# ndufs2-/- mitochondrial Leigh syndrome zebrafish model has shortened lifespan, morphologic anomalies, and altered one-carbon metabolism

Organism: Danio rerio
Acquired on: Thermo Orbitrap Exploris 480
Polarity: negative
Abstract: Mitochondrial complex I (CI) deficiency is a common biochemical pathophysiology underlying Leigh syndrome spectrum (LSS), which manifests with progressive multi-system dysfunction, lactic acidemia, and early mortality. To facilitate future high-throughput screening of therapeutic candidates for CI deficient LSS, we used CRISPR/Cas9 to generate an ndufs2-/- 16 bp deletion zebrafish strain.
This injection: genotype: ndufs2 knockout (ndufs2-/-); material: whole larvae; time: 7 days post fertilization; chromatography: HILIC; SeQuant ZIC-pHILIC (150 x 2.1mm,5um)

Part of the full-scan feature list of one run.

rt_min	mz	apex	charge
10.06	210.973	2.5e6	-
10.08	184.986	8.0e6	1
10.08	288.950	4.4e6	-
10.10	88.988	1.6e7	1
10.10	282.954	3.1e6	-
10.15	194.928	1.1e8	1
10.15	96.960	9.6e7	1
10.15	88.988	1.4e7	1
10.18	96.960	1.0e8	1
10.18	216.910	6.4e6	-
10.23	96.960	8.5e7	1
10.23	112.052	2.6e6	-
10.25	283.265	1.3e7	1
10.27	138.971	2.5e6	-
10.30	253.014	2.3e7	1
10.32	111.009	4.7e6	-
10.34	191.020	1.3e8	-
10.37	372.971	3.3e6	1
10.39	294.994	5.4e6	1
10.39	251.962	2.6e6	-
10.42	191.020	1.7e8	1
10.42	564.953	4.7e6	1
10.42	128.036	3.4e6	-
10.44	482.962	2.2e7	1
10.44	89.025	3.8e6	-
10.44	402.996	2.6e6	1
10.46	191.020	1.5e8	1
10.46	166.976	2.9e6	1
10.51	128.011	3.0e6	-
10.51	112.052	2.8e6	-
10.61	191.020	8.0e7	-
10.61	481.978	8.2e6	1
10.63	363.035	2.9e6	1
10.70	173.010	9.5e6	1
10.73	129.020	4.5e6	1
10.77	173.010	1.5e7	1
10.80	194.906	4.1e6	-
10.80	128.036	2.8e6	-
10.85	175.025	2.9e6	1
10.92	194.906	7.7e6	-
